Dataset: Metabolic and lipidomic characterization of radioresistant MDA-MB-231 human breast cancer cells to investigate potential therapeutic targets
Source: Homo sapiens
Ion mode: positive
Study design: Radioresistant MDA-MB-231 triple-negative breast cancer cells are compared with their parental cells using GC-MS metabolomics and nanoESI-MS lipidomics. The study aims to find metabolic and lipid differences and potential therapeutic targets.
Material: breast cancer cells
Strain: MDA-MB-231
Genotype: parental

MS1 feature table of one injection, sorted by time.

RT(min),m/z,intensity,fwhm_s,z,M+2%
1.52,610.8,3.4e4,1,-,-
1.52,609.4,3.0e4,1,-,-
1.52,760.0,2.8e4,0,-,-
1.52,593.9,2.7e4,1,-,-
1.52,822.9,2.5e4,1,-,-
1.52,820.8,2.4e4,1,1,-
1.52,626.7,2.3e4,1,-,-
1.52,608.1,2.2e4,1,-,-
1.52,985.5,2.1e4,1,-,-
1.52,597.7,2.1e4,1,-,-
1.52,835.8,2.1e4,1,1,-
1.52,796.7,2.1e4,1,-,-
1.52,704.6,2.1e4,1,-,-
1.52,706.7,2.0e4,3,-,-
1.52,615.1,2.0e4,1,-,-
1.52,816.3,1.9e4,1,-,-
1.52,1036.2,1.9e4,1,-,-
1.52,564.4,1.8e4,2,-,-
1.52,748.6,1.8e4,1,-,-
1.52,598.6,1.8e4,1,-,-
1.52,562.8,1.8e4,1,-,-
1.52,585.4,1.8e4,1,-,-
1.52,625.2,1.7e4,1,-,-
1.52,1072.1,1.7e4,1,1,-
1.52,783.7,1.6e4,1,-,-
1.52,775.7,1.6e4,1,-,-
1.52,825.5,1.6e4,1,-,-
1.52,601.0,1.6e4,1,-,-
1.52,1168.6,1.6e4,1,1,-
1.52,1034.2,1.6e4,0,-,-
1.53,612.2,3.0e4,1,-,-
1.53,641.9,2.3e4,1,1,-
1.53,625.5,2.0e4,4,-,-
1.53,776.6,1.8e4,1,-,-
1.53,719.3,1.7e4,1,-,-
1.53,632.7,1.7e4,1,1,-
1.54,810.5,2.0e4,2,1,-
1.54,583.1,1.6e4,3,-,-
1.54,820.0,3.5e4,1,-,-
1.54,611.1,3.4e4,1,-,-
1.54,626.8,3.2e4,1,1,-
1.54,746.5,3.2e4,1,-,-
1.54,720.5,3.0e4,1,-,-
1.54,578.6,2.8e4,1,-,-
1.54,718.5,2.6e4,1,1,-
1.54,759.4,2.6e4,1,-,-
1.54,774.6,2.3e4,1,-,-
1.54,824.8,2.0e4,1,-,-
1.54,794.4,1.9e4,1,-,-
1.54,677.1,1.9e4,1,-,-
1.54,768.6,1.8e4,3,1,-
1.54,628.6,1.8e4,1,-,-
1.54,784.1,1.8e4,1,-,-
1.54,792.5,1.7e4,1,1,-
1.54,630.8,1.7e4,1,-,-
1.54,783.0,1.7e4,1,-,-
1.54,795.9,1.7e4,2,-,-
1.54,1036.3,1.7e4,1,-,-
1.54,799.1,1.7e4,1,-,-
1.54,798.5,1.7e4,1,-,-
1.54,617.1,1.7e4,2,-,-
1.54,834.3,1.6e4,1,-,-
1.54,824.2,1.6e4,1,-,-
1.54,797.4,1.6e4,1,-,-
1.54,687.2,1.6e4,1,-,-
1.55,610.6,3.3e4,1,-,-
1.55,734.6,3.1e4,3,-,-
1.55,592.8,3.0e4,2,-,-
1.55,832.6,3.0e4,1,-,-
1.55,608.7,2.8e4,1,-,-
1.55,1009.5,2.7e4,1,-,-
1.55,822.9,2.7e4,1,1,-
1.55,1013.9,2.2e4,1,-,-
1.55,1035.7,2.2e4,1,-,-
1.55,895.4,2.1e4,1,1,-
1.55,623.1,2.1e4,1,-,-
1.55,1008.8,2.0e4,2,-,-
1.55,595.6,2.0e4,2,-,-
1.55,896.4,1.9e4,1,1,-
1.55,833.9,1.9e4,1,-,-
1.55,641.0,1.9e4,0,-,-
1.55,748.3,1.9e4,1,1,-
1.55,631.1,1.9e4,1,-,-
1.55,896.9,1.9e4,1,1,-
1.55,1056.1,1.8e4,1,1,-
1.55,823.1,1.8e4,1,-,-
1.55,1042.2,1.7e4,1,-,-
1.55,780.5,1.7e4,1,-,-
1.55,783.4,1.7e4,1,-,-
1.55,1039.1,1.7e4,1,-,-
1.55,562.5,1.7e4,1,-,-
1.55,825.6,1.7e4,1,1,-
1.55,1035.0,1.6e4,1,-,-
1.55,607.1,1.6e4,1,-,-
1.55,578.2,2.6e4,1,-,-
1.55,822.6,2.5e4,1,1,-
1.55,627.0,2.5e4,1,1,-
1.55,825.3,2.4e4,1,-,-
1.55,704.6,2.3e4,1,-,-
1.55,808.5,2.3e4,1,1,-
1.55,609.7,2.3e4,1,-,-
1.55,734.0,2.2e4,1,-,-
1.55,720.2,2.2e4,1,-,-
1.55,684.1,2.1e4,1,1,-
1.55,686.1,2.0e4,1,-,-
1.55,826.0,2.0e4,2,-,-
1.55,794.7,1.9e4,1,-,-
1.55,575.8,1.9e4,1,-,-
1.55,773.3,1.9e4,1,-,-
1.55,775.9,1.9e4,1,-,-
1.55,579.8,1.8e4,1,-,-
1.55,702.9,1.8e4,1,-,-
1.55,825.0,1.8e4,1,-,-
1.55,772.7,1.8e4,1,-,-
1.55,565.3,1.7e4,1,-,-
1.55,830.7,1.7e4,0,-,-
1.55,808.8,1.7e4,1,-,-
1.55,607.4,1.6e4,2,-,-
1.55,576.7,2.9e4,1,-,-
1.55,810.3,2.6e4,1,-,-
1.55,614.9,2.5e4,1,1,-
1.55,577.9,2.4e4,1,-,-
1.55,595.9,2.4e4,2,-,-
1.55,768.4,2.3e4,1,1,-
1.55,612.8,2.2e4,1,-,-
1.55,633.0,1.9e4,2,-,-
1.55,703.5,1.9e4,2,-,-
1.55,830.9,1.9e4,1,-,-
1.55,678.5,1.7e4,2,-,-
1.55,813.4,1.6e4,1,-,-
1.55,796.3,1.6e4,2,-,-
1.55,676.0,1.6e4,2,-,-
1.55,730.5,1.6e4,1,-,-
1.56,595.0,3.5e4,1,-,-
1.56,563.2,2.7e4,2,-,-
1.56,720.7,2.4e4,1,-,-
1.56,1041.4,2.2e4,1,-,-
1.56,721.4,1.8e4,1,-,-
1.56,762.8,1.8e4,1,-,-
1.56,537.3,1.7e4,1,-,-
1.56,795.6,1.6e4,1,-,-
1.57,625.0,3.0e4,2,1,-
1.57,798.8,2.3e4,1,-,-
1.57,814.4,2.2e4,1,-,-
1.57,532.3,2.1e4,1,-,-
1.57,783.2,2.1e4,1,-,-
1.57,596.0,2.1e4,1,-,-
1.57,834.7,2.0e4,1,1,-
1.57,685.0,2.0e4,1,-,-
1.57,895.2,1.9e4,1,-,-
1.57,593.2,1.9e4,1,-,-
1.57,773.5,1.9e4,1,-,-
1.57,719.5,1.7e4,1,-,-
1.57,784.5,2.9e4,1,-,-
1.57,823.6,2.8e4,1,1,-
1.57,834.4,2.3e4,1,-,-
1.57,825.1,2.3e4,1,-,-
1.57,624.1,2.2e4,1,-,-
1.57,833.4,2.2e4,1,-,-
1.57,624.7,2.2e4,1,-,-
1.57,1035.0,1.9e4,1,-,-
1.57,809.9,1.9e4,1,-,-
1.57,585.3,1.9e4,1,-,-
1.57,833.1,1.8e4,1,-,-
1.57,896.5,1.8e4,4,1,-
1.57,754.5,1.7e4,1,-,-
1.57,1056.0,1.7e4,1,-,-
1.57,625.5,1.6e4,1,-,-
1.57,598.6,1.6e4,1,1,-
1.57,1037.6,1.6e4,1,-,-
1.57,671.2,1.6e4,1,-,-
1.57,596.8,1.6e4,1,-,-
1.57,563.3,2.5e4,1,-,-
1.58,609.2,3.0e4,1,-,-
1.58,677.2,1.9e4,1,-,-
1.58,804.7,3.4e4,1,-,-
1.58,1009.6,3.2e4,2,-,-
1.58,746.5,2.8e4,1,-,-
1.58,823.0,2.7e4,1,1,-
1.58,774.8,2.7e4,1,-,-
1.58,608.8,2.7e4,1,-,-
1.58,814.5,2.7e4,1,-,-
1.58,579.2,2.7e4,4,-,-
1.58,805.1,2.5e4,1,1,-
1.58,1014.3,2.5e4,1,1,-
1.58,985.1,2.4e4,0,-,-
1.58,626.9,2.3e4,1,-,-
1.58,1042.6,2.3e4,1,1,-
1.58,607.8,2.3e4,1,-,-
1.58,833.6,2.3e4,2,-,-
1.58,1036.9,2.2e4,1,-,-
1.58,815.2,2.2e4,1,1,-
1.58,735.6,2.2e4,0,-,-
1.58,684.0,2.1e4,2,1,-
1.58,643.0,2.0e4,0,-,-
1.58,630.7,2.0e4,1,1,-
1.58,824.8,1.9e4,1,-,-
1.58,783.6,1.9e4,1,-,-
1.58,790.3,1.9e4,2,-,-
1.58,799.2,1.9e4,0,-,-
1.58,624.3,1.9e4,1,-,-
1.58,1040.9,1.9e4,1,-,-
1.58,639.6,1.9e4,3,-,-
1.58,1042.9,1.9e4,1,1,-
1.58,1035.3,1.8e4,1,-,-
1.58,748.5,1.8e4,1,1,-
1.58,790.8,1.8e4,1,-,-
1.58,627.4,1.7e4,1,-,-
1.58,840.4,1.7e4,2,-,-
1.58,1038.4,1.7e4,2,-,-
1.58,768.7,1.7e4,1,1,-
1.58,763.6,1.7e4,1,1,-
1.58,842.5,1.7e4,1,-,-
1.58,825.8,1.7e4,0,-,-
1.58,835.5,1.6e4,1,-,-
1.58,1034.9,1.6e4,1,-,-
1.58,1062.7,1.6e4,0,-,-
1.58,622.7,1.6e4,2,-,-
1.59,758.8,3.3e4,1,-,-
1.59,508.7,2.5e4,2,-,-
1.59,790.5,2.2e4,1,-,-
1.59,617.0,2.1e4,1,-,-
1.59,1033.4,2.1e4,1,-,-
1.59,1008.9,2.0e4,1,-,-
1.59,616.3,2.0e4,1,-,-
1.59,833.9,1.9e4,2,-,-
1.59,797.9,1.9e4,1,-,-
1.59,806.7,1.7e4,1,-,-
1.59,679.7,1.6e4,1,-,-
1.59,691.3,1.6e4,1,-,-
1.59,522.3,1.6e4,1,1,-
1.60,611.2,2.7e4,1,-,-
1.60,657.2,2.7e4,0,-,-
1.60,608.9,2.3e4,2,-,-
1.60,706.5,2.1e4,2,-,-
1.60,686.1,1.8e4,2,-,-
1.61,1013.2,2.7e4,1,-,-
1.61,720.0,1.9e4,2,-,-
1.62,720.7,2.6e4,1,-,-
1.62,795.3,2.2e4,2,-,-
1.62,593.3,2.0e4,1,-,-
1.62,797.1,1.9e4,3,-,-
1.62,640.9,1.8e4,3,-,-
1.62,624.2,1.7e4,1,-,-
1.62,484.6,1.6e4,1,-,-
1.62,598.1,1.6e4,3,-,-
1.62,719.1,1.6e4,3,-,-
1.62,784.4,3.5e4,3,-,-
1.62,762.5,3.3e4,3,-,-
1.62,817.2,3.1e4,3,-,-
1.62,804.9,2.6e4,1,-,-
1.62,614.9,2.4e4,3,-,-
1.62,798.6,2.4e4,3,-,-
1.62,614.6,2.1e4,2,-,-
1.62,1057.4,2.1e4,2,-,-
1.62,824.4,2.1e4,3,-,-
1.62,632.8,1.8e4,3,-,-
1.62,639.5,1.8e4,3,-,-
1.62,522.4,1.7e4,1,-,-
1.62,1034.3,1.6e4,1,-,-
1.62,623.4,1.6e4,0,-,-
1.63,833.2,2.9e4,3,-,-
1.63,810.6,2.5e4,3,-,-
1.63,1014.3,2.4e4,1,-,-
1.63,612.6,2.3e4,3,1,-
1.63,576.6,2.3e4,3,-,-
1.63,821.6,2.1e4,1,-,-
1.63,592.1,2.1e4,3,-,-
1.63,564.0,2.0e4,3,-,-
1.63,945.2,2.0e4,1,-,-
1.63,1168.3,2.0e4,3,-,-
1.63,780.5,1.9e4,2,-,-
1.63,522.7,1.9e4,3,-,-
1.63,627.7,1.8e4,1,-,-
1.63,721.0,1.7e4,1,-,-
1.63,833.7,1.7e4,3,-,-
1.63,836.1,1.6e4,3,-,-
1.63,792.2,1.6e4,3,-,-
1.63,610.0,3.3e4,3,-,-
1.63,746.3,3.0e4,2,-,-
1.63,815.9,2.7e4,3,-,-
1.63,577.9,2.7e4,2,-,-
1.63,609.6,2.6e4,3,-,-
1.63,895.1,2.4e4,2,-,-
1.63,790.4,2.2e4,3,1,-
1.63,677.0,2.1e4,3,-,-
1.63,1168.7,2.0e4,1,-,-
1.63,1034.6,1.9e4,3,1,-
1.63,523.0,1.8e4,3,-,-
1.63,814.0,1.8e4,2,-,-
1.63,703.4,1.6e4,3,-,-
1.63,1167.8,1.6e4,1,-,-
1.63,642.3,1.6e4,2,-,-
1.63,594.4,2.8e4,1,-,-
1.63,777.2,2.5e4,1,-,-
1.63,625.1,2.4e4,1,-,-
1.63,733.2,2.3e4,2,-,-
1.63,584.7,2.1e4,1,-,-
1.63,1036.6,2.0e4,3,-,-
1.63,676.4,1.9e4,2,-,-
1.63,821.7,1.8e4,2,-,-
1.63,598.6,1.8e4,4,-,-
1.63,748.6,1.8e4,1,-,-
1.63,840.6,1.6e4,3,-,-
1.63,600.7,1.6e4,3,-,-
1.63,594.2,2.7e4,3,-,-
1.63,504.5,2.4e4,3,-,-
1.63,579.2,2.3e4,2,-,-
1.63,824.6,2.3e4,2,-,-
1.63,825.9,2.2e4,3,1,-
1.63,796.3,2.0e4,3,-,-
1.63,796.7,2.0e4,3,-,-
1.63,1044.5,1.8e4,1,1,-
1.63,772.4,1.8e4,2,-,-
1.63,1043.9,1.6e4,2,-,-
1.63,1069.6,1.6e4,1,1,-
1.63,600.4,1.6e4,2,-,-
1.63,734.2,2.3e4,1,1,-
1.63,608.0,2.0e4,3,-,-
1.63,1043.5,1.7e4,3,-,-
1.63,690.5,1.7e4,1,-,-
1.63,687.5,1.6e4,2,-,-
1.64,785.7,3.0e4,1,-,-
1.64,718.5,2.9e4,2,-,-
1.64,834.0,2.5e4,3,-,-
1.64,799.1,2.4e4,2,-,-
1.64,706.5,2.2e4,3,-,-
1.64,896.6,2.1e4,1,-,-
1.64,677.3,2.1e4,2,1,-
1.64,577.5,2.1e4,3,-,-
1.64,626.2,1.8e4,2,-,-
1.64,623.0,1.8e4,3,-,-
1.64,843.1,1.6e4,2,-,-
1.64,1041.4,1.6e4,3,-,-
1.64,816.9,3.4e4,3,-,-
1.64,759.4,3.3e4,3,-,-
1.64,720.4,3.3e4,3,-,-
1.64,805.5,3.0e4,3,-,-
1.64,578.0,2.8e4,2,-,-
1.64,822.7,2.5e4,3,1,-
1.64,612.9,2.4e4,3,-,-
1.64,985.2,2.3e4,2,1,-
1.64,748.4,2.1e4,3,-,-
1.64,792.5,2.1e4,4,-,-
1.64,790.0,2.0e4,2,-,-
1.64,817.6,2.4e4,2,-,-
1.64,808.5,2.3e4,3,1,-
1.64,624.6,1.9e4,2,-,-
1.64,1042.9,1.6e4,3,-,-
1.64,822.4,3.0e4,2,-,-
1.64,592.7,2.9e4,2,-,-
1.64,823.0,2.5e4,3,1,-
1.64,1054.9,2.1e4,2,1,-
1.64,805.9,1.9e4,2,-,-
1.64,810.3,1.8e4,3,1,-
1.64,641.1,1.7e4,3,-,-
1.64,774.6,2.9e4,3,-,-
1.64,816.3,2.8e4,3,-,-
1.64,985.5,2.3e4,3,-,-
1.64,596.1,2.2e4,2,-,-
1.64,776.6,2.2e4,3,1,-
1.64,822.0,2.1e4,3,-,-
1.64,1040.2,2.0e4,2,-,-
1.64,795.6,1.9e4,3,-,-
1.64,830.6,1.9e4,2,-,-
1.64,685.0,1.7e4,5,-,-
1.64,504.7,1.7e4,2,-,-
1.64,632.3,1.6e4,2,-,-
1.64,807.5,1.6e4,3,-,-
1.65,612.1,3.0e4,2,-,-
1.65,595.3,3.0e4,3,-,-
1.65,783.5,2.6e4,3,-,-
1.65,799.4,2.5e4,3,-,-
1.65,895.4,2.3e4,4,-,-
1.65,835.0,2.2e4,3,-,-
1.65,591.0,2.0e4,3,-,-
1.65,768.1,2.0e4,2,-,-
1.65,1035.1,1.9e4,3,-,-
1.65,1168.1,1.7e4,2,-,-
1.65,578.3,2.6e4,4,-,-
1.65,592.4,2.4e4,3,-,-
1.65,590.8,2.3e4,3,-,-
1.65,772.5,2.1e4,2,1,-
1.65,579.8,2.1e4,2,-,-
1.65,640.5,2.0e4,3,-,-
1.65,832.3,2.0e4,3,-,-
1.65,685.9,2.0e4,3,-,-
1.65,987.3,1.9e4,3,-,-
1.65,606.4,1.8e4,3,-,-
1.65,643.1,1.7e4,3,-,-
1.65,670.5,1.7e4,1,-,-
1.65,776.2,1.7e4,3,1,-
1.65,730.4,1.6e4,3,-,-
1.65,680.0,1.6e4,3,-,-
1.65,804.6,3.4e4,3,-,-
1.65,734.5,3.4e4,3,-,-
1.65,816.6,3.1e4,2,-,-
1.65,610.4,2.8e4,2,-,-
1.65,704.7,2.7e4,1,-,-
1.65,782.9,2.3e4,2,-,-
